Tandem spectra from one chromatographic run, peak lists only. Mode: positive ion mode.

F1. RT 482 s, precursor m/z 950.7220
1) 493.387(1.5)
2) 505.385(1.0)
3) 521.381(1.8)
4) 547.398(3.1)
5) 577.515(11.8)
6) 651.443(8.8)
7) 677.458(17.5)
8) 932.715(0.9)
9) 933.707(2.4)
10) 950.720(100.0)

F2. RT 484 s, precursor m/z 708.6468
1) 88.114(100.0)
2) 262.255(5.8)
3) 551.329(7.2)
4) 593.526(7.6)
5) 603.596(23.2)
6) 607.388(5.9)
7) 643.525(5.9)
8) 663.457(12.7)
9) 675.476(5.5)
10) 691.452(6.7)

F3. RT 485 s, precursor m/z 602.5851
1) 250.250(4.4)
2) 262.253(40.8)
3) 280.263(4.5)
4) 340.359(2.5)
5) 529.475(3.1)
6) 567.515(2.9)
7) 572.588(2.9)
8) 584.577(8.1)
9) 602.581(100.0)

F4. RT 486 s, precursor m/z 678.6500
1) 379.287(26.3)
2) 381.300(86.0)
3) 407.318(52.4)
4) 461.360(30.9)
5) 463.377(38.7)
6) 489.395(59.2)
7) 491.410(100.0)
8) 517.428(30.0)
9) 573.486(48.6)
10) 661.538(24.7)

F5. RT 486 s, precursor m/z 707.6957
1) 88.114(34.2)
2) 262.250(6.8)
3) 317.210(14.6)
4) 321.204(8.1)
5) 413.260(14.5)
6) 577.518(7.9)
7) 602.585(9.9)
8) 620.581(5.8)
9) 647.473(8.3)
10) 707.696(100.0)

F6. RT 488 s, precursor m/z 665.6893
1) 337.277(16.4)
2) 338.276(19.9)
3) 339.292(10.0)
4) 340.291(9.8)
5) 366.308(10.9)
6) 367.321(15.4)
7) 368.323(19.2)
8) 630.551(100.0)
9) 648.558(31.9)
10) 665.688(7.9)

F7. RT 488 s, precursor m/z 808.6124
1) 88.113(15.4)
2) 389.305(78.9)
3) 420.320(33.2)
4) 493.385(10.3)
5) 509.383(8.8)
6) 535.395(100.0)
7) 551.503(29.9)
8) 577.512(11.0)
9) 667.589(11.5)
10) 773.641(17.4)

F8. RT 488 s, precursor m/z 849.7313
1) 293.211(29.8)
2) 521.455(27.8)
3) 522.458(58.0)
4) 549.409(42.9)
5) 550.416(68.3)
6) 631.490(31.1)
7) 632.494(100.0)
8) 798.669(31.4)
9) 814.659(44.4)
10) 832.665(42.0)

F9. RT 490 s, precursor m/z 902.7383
1) 573.487(10.1)
2) 587.468(7.1)
3) 589.482(7.5)
4) 613.478(7.1)
5) 629.475(7.6)
6) 743.581(9.0)
7) 849.687(5.1)
8) 867.700(21.4)
9) 885.710(24.4)
10) 902.732(100.0)

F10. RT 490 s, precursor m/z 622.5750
1) 264.276(7.6)
2) 337.274(70.1)
3) 340.354(6.4)
4) 365.294(6.7)
5) 527.229(16.0)
6) 587.377(19.7)
7) 587.535(100.0)
8) 604.561(11.4)
9) 604.596(8.6)
10) 605.550(52.5)

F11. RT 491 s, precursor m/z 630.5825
1) 266.286(6.2)
2) 411.345(30.9)
3) 412.348(86.1)
4) 413.353(100.0)
5) 439.375(12.2)
6) 440.381(37.2)
7) 441.384(54.0)
8) 612.613(6.0)

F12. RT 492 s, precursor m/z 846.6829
1) 545.380(6.6)
2) 547.397(33.0)
3) 549.411(5.8)
4) 603.532(14.4)
5) 629.465(1.6)
6) 661.612(5.6)
7) 811.641(2.4)
8) 828.696(1.6)
9) 829.654(1.9)
10) 846.679(100.0)

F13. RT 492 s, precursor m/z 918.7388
1) 289.180(3.2)
2) 575.503(3.1)
3) 577.517(23.6)
4) 601.445(4.5)
5) 619.453(8.3)
6) 627.459(8.0)
7) 645.468(13.8)
8) 883.697(12.6)
9) 901.708(24.9)
10) 918.737(100.0)

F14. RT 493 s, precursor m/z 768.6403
1) 184.073(36.8)
2) 468.369(40.6)
3) 469.356(68.0)
4) 495.368(90.2)
5) 495.391(38.5)
6) 497.386(54.4)
7) 523.396(37.0)
8) 530.437(29.0)
9) 549.492(100.0)
10) 627.531(41.6)

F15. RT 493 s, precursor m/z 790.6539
1) 184.073(5.5)
2) 491.372(26.5)
3) 493.384(23.3)
4) 517.386(24.4)
5) 519.408(3.1)
6) 575.499(12.0)
7) 601.513(13.4)
8) 605.547(7.7)
9) 773.626(12.6)
10) 790.646(100.0)

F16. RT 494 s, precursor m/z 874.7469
1) 293.210(41.0)
2) 547.470(100.0)
3) 575.428(54.3)
4) 577.443(69.8)
5) 603.458(99.1)
6) 629.474(92.6)
7) 631.487(30.8)
8) 786.588(16.9)
9) 839.665(39.7)
10) 857.675(54.4)

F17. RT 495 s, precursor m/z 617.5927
1) 123.112(1.7)
2) 262.251(4.0)
3) 263.251(1.7)
4) 478.451(4.2)
5) 499.159(8.6)
6) 544.505(13.1)
7) 544.523(2.7)
8) 558.167(11.1)
9) 600.338(2.5)
10) 617.594(100.0)

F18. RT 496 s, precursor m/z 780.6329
1) 479.369(25.3)
2) 480.377(32.4)
3) 481.360(93.6)
4) 506.387(23.2)
5) 507.370(100.0)
6) 563.460(25.9)
7) 577.516(75.8)
8) 605.538(19.5)
9) 745.626(20.0)
10) 763.631(51.5)

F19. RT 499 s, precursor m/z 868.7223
1) 277.217(1.8)
2) 439.341(2.5)
3) 467.369(1.6)
4) 523.470(22.2)
5) 561.449(16.9)
6) 577.444(2.4)
7) 589.479(7.4)
8) 693.566(6.4)
9) 817.689(8.2)
10) 868.717(100.0)

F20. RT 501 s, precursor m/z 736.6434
1) 83.085(1.1)
2) 100.113(15.9)
3) 184.073(1.4)
4) 437.326(1.8)
5) 463.344(1.3)
6) 479.361(1.3)
7) 578.524(1.5)
8) 701.585(1.2)
9) 719.577(6.4)
10) 736.644(100.0)

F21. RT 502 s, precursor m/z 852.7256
1) 277.213(3.1)
2) 523.470(25.7)
3) 561.449(21.6)
4) 579.460(2.9)
5) 589.481(11.8)
6) 617.508(3.3)
7) 693.564(16.0)
8) 799.678(3.9)
9) 817.686(17.9)
10) 852.717(100.0)

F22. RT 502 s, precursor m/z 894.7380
1) 549.485(26.0)
2) 561.449(6.0)
3) 587.463(14.5)
4) 589.478(7.5)
5) 603.453(4.5)
6) 615.497(6.1)
7) 719.578(10.5)
8) 843.703(11.7)
9) 859.699(3.8)
10) 894.735(100.0)

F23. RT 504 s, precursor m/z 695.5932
1) 579.528(6.1)
2) 580.535(100.0)
3) 695.590(15.7)

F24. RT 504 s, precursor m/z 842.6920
1) 184.073(7.9)
2) 493.391(2.1)
3) 543.405(19.0)
4) 545.421(15.0)
5) 571.428(1.5)
6) 573.482(2.1)
7) 601.517(12.1)
8) 807.644(3.2)
9) 825.655(35.1)
10) 842.698(100.0)

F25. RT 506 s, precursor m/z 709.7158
1) 88.113(25.7)
2) 264.272(4.5)
3) 411.325(3.4)
4) 491.392(1.5)
5) 522.463(1.2)
6) 586.587(1.2)
7) 604.596(14.9)
8) 622.592(3.8)
9) 622.612(4.4)
10) 709.714(100.0)

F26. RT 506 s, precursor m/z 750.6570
1) 88.113(42.9)
2) 451.346(2.6)
3) 477.360(3.6)
4) 491.414(4.3)
5) 519.439(13.2)
6) 547.476(7.1)
7) 575.508(4.0)
8) 577.516(4.6)
9) 715.588(2.3)
10) 750.647(100.0)

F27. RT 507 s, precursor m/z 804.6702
1) 413.263(5.0)
2) 414.270(6.0)
3) 493.424(3.3)
4) 503.373(19.9)
5) 505.388(70.2)
6) 507.401(13.4)
7) 531.404(13.5)
8) 603.534(16.3)
9) 787.642(40.5)
10) 804.666(100.0)

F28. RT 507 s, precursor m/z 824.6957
1) 277.216(8.1)
2) 495.440(43.6)
3) 517.423(9.2)
4) 533.418(27.8)
5) 561.450(9.2)
6) 589.481(28.2)
7) 773.659(14.9)
8) 789.657(12.9)
9) 806.678(7.9)
10) 824.689(100.0)

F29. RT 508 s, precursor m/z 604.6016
1) 224.236(1.5)
2) 236.237(21.4)
3) 250.250(1.1)
4) 254.246(3.0)
5) 264.268(20.2)
6) 282.278(2.5)
7) 293.205(1.2)
8) 574.592(2.8)
9) 586.589(12.7)
10) 604.596(100.0)

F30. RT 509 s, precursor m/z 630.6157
1) 250.253(3.1)
2) 262.253(19.1)
3) 264.267(17.2)
4) 280.262(2.2)
5) 294.206(1.1)
6) 294.219(2.2)
7) 557.507(4.8)
8) 595.554(2.6)
9) 612.601(9.8)
10) 630.607(100.0)

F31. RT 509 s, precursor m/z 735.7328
1) 88.113(23.6)
2) 184.072(7.9)
3) 262.251(2.2)
4) 440.341(2.5)
5) 612.607(5.0)
6) 630.620(21.6)
7) 648.588(3.0)
8) 648.630(5.6)
9) 718.598(2.1)
10) 735.734(100.0)

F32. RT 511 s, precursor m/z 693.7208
1) 88.114(37.0)
2) 266.286(1.8)
3) 578.517(2.1)
4) 588.596(2.3)
5) 606.610(13.8)
6) 620.539(1.6)
7) 630.618(2.8)
8) 648.624(2.1)
9) 693.720(100.0)

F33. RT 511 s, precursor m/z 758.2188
1) 207.033(2.3)
2) 221.083(3.9)
3) 281.051(19.4)
4) 326.968(2.3)
5) 341.018(11.7)
6) 355.069(5.7)
7) 415.037(6.1)
8) 429.088(8.6)
9) 503.104(15.2)
10) 758.217(100.0)

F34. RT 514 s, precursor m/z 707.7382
1) 407.314(46.6)
2) 408.319(62.4)
3) 409.331(73.2)
4) 410.333(100.0)
5) 489.392(31.8)
6) 490.395(82.4)
7) 518.427(37.9)
8) 520.441(58.3)
9) 602.519(92.6)
10) 690.573(38.5)

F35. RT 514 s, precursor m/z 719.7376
1) 88.113(30.6)
2) 184.072(3.0)
3) 185.076(2.8)
4) 266.287(1.3)
5) 604.525(1.4)
6) 614.611(2.6)
7) 632.631(13.6)
8) 701.662(2.5)
9) 719.734(100.0)

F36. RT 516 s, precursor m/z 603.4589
1) 275.197(3.2)
2) 293.210(15.6)
3) 538.268(0.9)
4) 603.460(100.0)

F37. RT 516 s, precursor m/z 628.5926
1) 266.990(2.4)
2) 327.290(5.9)
3) 341.305(7.7)
4) 355.330(2.7)
5) 411.341(19.1)
6) 439.380(3.0)
7) 467.403(5.9)
8) 593.504(2.7)
9) 593.545(31.4)
10) 628.596(100.0)

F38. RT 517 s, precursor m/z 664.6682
1) 441.382(40.4)
2) 442.391(56.2)
3) 462.372(27.6)
4) 551.322(32.6)
5) 552.319(39.1)
6) 552.338(35.2)
7) 608.379(98.3)
8) 629.518(28.7)
9) 629.542(100.0)
10) 646.613(32.6)

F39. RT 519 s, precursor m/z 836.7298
1) 519.435(36.1)
2) 521.453(57.9)
3) 545.454(12.8)
4) 547.468(45.8)
5) 573.484(27.9)
6) 575.500(9.7)
7) 601.517(49.2)
8) 801.691(100.0)
9) 819.699(19.4)
10) 836.721(98.8)

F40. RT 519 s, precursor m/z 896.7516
1) 277.216(2.3)
2) 467.370(3.5)
3) 505.388(3.4)
4) 551.501(24.3)
5) 561.454(1.9)
6) 589.481(28.7)
7) 605.474(5.4)
8) 721.594(15.9)
9) 845.723(9.6)
10) 896.750(100.0)

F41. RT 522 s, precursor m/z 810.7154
1) 493.422(32.5)
2) 495.440(63.2)
3) 519.438(48.2)
4) 521.455(95.3)
5) 523.470(38.5)
6) 547.470(33.3)
7) 575.500(46.6)
8) 775.672(31.1)
9) 793.683(21.3)
10) 810.710(100.0)

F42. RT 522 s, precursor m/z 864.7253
1) 537.486(9.5)
2) 547.435(8.0)
3) 557.455(5.4)
4) 573.452(10.8)
5) 577.516(13.3)
6) 591.457(15.5)
7) 605.473(10.5)
8) 813.694(12.5)
9) 829.696(13.6)
10) 864.721(100.0)

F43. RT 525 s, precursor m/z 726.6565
1) 88.114(29.9)
2) 453.358(2.8)
3) 495.434(3.9)
4) 523.471(28.5)
5) 549.490(2.8)
6) 607.569(1.3)
7) 726.656(100.0)

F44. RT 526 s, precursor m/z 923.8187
1) 494.391(14.9)
2) 577.517(54.9)
3) 578.521(100.0)
4) 589.481(20.7)
5) 590.484(39.5)
6) 615.496(33.8)
7) 616.500(71.7)
8) 748.615(29.2)
9) 781.592(25.0)
10) 872.739(59.0)

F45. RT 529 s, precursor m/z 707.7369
1) 88.114(34.9)
2) 411.348(15.7)
3) 434.335(10.3)
4) 490.400(12.2)
5) 491.399(12.6)
6) 491.418(11.4)
7) 519.439(16.8)
8) 524.475(10.6)
9) 620.626(15.8)
10) 707.734(100.0)

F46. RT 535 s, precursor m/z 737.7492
1) 438.364(31.4)
2) 439.369(39.9)
3) 440.373(35.0)
4) 518.425(30.3)
5) 519.432(84.4)
6) 520.436(100.0)
7) 521.447(47.8)
8) 522.449(51.2)
9) 720.612(20.6)
10) 737.747(41.1)

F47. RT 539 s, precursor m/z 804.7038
1) 88.113(22.7)
2) 493.425(10.9)
3) 505.386(3.1)
4) 519.434(3.7)
5) 547.471(3.8)
6) 573.484(4.7)
7) 575.502(13.2)
8) 601.516(7.7)
9) 787.640(5.2)
10) 804.698(100.0)

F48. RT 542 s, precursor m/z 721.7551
1) 88.114(29.8)
2) 184.072(2.7)
3) 467.410(4.2)
4) 580.537(16.5)
5) 606.560(3.3)
6) 616.642(2.7)
7) 634.651(11.0)
8) 686.611(2.9)
9) 704.578(2.9)
10) 721.750(100.0)

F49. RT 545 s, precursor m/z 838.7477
1) 521.455(36.0)
2) 523.469(73.0)
3) 547.470(49.5)
4) 549.486(90.2)
5) 551.498(25.8)
6) 575.500(40.3)
7) 577.515(12.2)
8) 803.707(25.3)
9) 821.716(19.7)
10) 838.740(100.0)

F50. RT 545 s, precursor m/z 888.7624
1) 575.499(28.3)
2) 577.513(12.4)
3) 589.479(22.5)
4) 591.491(23.2)
5) 597.485(9.4)
6) 601.515(17.8)
7) 615.492(28.3)
8) 853.723(72.3)
9) 871.726(57.7)
10) 888.756(100.0)

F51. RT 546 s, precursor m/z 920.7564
1) 479.368(1.9)
2) 505.387(4.0)
3) 509.381(9.1)
4) 535.397(12.7)
5) 577.514(11.3)
6) 591.522(1.7)
7) 747.615(2.8)
8) 808.662(7.1)
9) 885.750(3.2)
10) 920.745(100.0)

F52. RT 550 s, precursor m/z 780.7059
1) 88.113(46.2)
2) 521.452(3.1)
3) 523.471(2.3)
4) 549.487(8.4)
5) 577.516(25.1)
6) 763.632(1.9)
7) 780.701(100.0)

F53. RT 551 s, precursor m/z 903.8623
1) 578.519(22.2)
2) 602.519(36.1)
3) 603.487(29.3)
4) 604.464(25.7)
5) 604.497(32.9)
6) 606.513(27.1)
7) 629.474(23.0)
8) 630.476(42.9)
9) 868.741(55.6)
10) 886.713(100.0)

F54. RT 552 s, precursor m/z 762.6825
1) 463.376(26.3)
2) 465.392(100.0)
3) 489.391(22.2)
4) 491.408(56.1)
5) 517.422(41.7)
6) 519.439(80.2)
7) 545.454(83.8)
8) 547.470(53.6)
9) 575.501(28.4)
10) 745.631(21.3)

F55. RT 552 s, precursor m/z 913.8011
1) 277.216(10.2)
2) 278.219(4.7)
3) 601.516(16.2)
4) 602.521(29.8)
5) 613.480(21.8)
6) 614.484(41.7)
7) 615.495(16.9)
8) 616.500(34.5)
9) 895.729(13.8)
10) 896.738(100.0)

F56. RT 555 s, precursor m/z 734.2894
1) 88.110(18.9)
2) 184.076(72.9)
3) 517.445(45.8)
4) 519.438(45.9)
5) 549.495(31.5)
6) 616.167(100.0)
7) 616.191(75.0)
8) 638.138(84.8)
9) 674.177(69.7)
10) 680.615(52.6)

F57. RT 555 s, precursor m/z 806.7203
1) 88.114(45.6)
2) 495.439(8.4)
3) 521.455(4.0)
4) 549.486(6.4)
5) 575.501(25.7)
6) 577.515(10.8)
7) 603.532(7.0)
8) 789.657(3.9)
9) 806.715(100.0)

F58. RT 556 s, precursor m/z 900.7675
1) 277.214(3.5)
2) 589.520(10.4)
3) 601.489(19.9)
4) 603.506(9.7)
5) 613.478(5.7)
6) 615.498(9.3)
7) 618.512(3.4)
8) 882.762(3.0)
9) 883.743(49.6)
10) 900.758(100.0)

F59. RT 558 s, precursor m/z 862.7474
1) 549.485(28.0)
2) 563.465(42.7)
3) 565.480(12.4)
4) 575.501(21.2)
5) 577.517(19.8)
6) 589.480(100.0)
7) 591.495(21.7)
8) 617.511(23.1)
9) 845.718(74.3)
10) 862.742(94.3)

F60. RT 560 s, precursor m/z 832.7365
1) 88.114(28.8)
2) 521.454(38.9)
3) 547.472(2.4)
4) 549.487(5.4)
5) 573.487(2.6)
6) 575.500(14.7)
7) 601.518(3.8)
8) 603.532(3.7)
9) 815.673(7.8)
10) 832.729(100.0)

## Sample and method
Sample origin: Homo sapiens
Study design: Study of how chronic exercise training and an acute exercise session affect metabolic risk factors and adipose tissue in overweight adults. Adipose tissue was sampled before and one hour after a 1 h exercise session. Pooled plasma, lipid standards and experiment pools serve as controls.
Method: QTOF positive mode
Treatment: before acute exercise
Material: subcutaneous adipose tissue
Title: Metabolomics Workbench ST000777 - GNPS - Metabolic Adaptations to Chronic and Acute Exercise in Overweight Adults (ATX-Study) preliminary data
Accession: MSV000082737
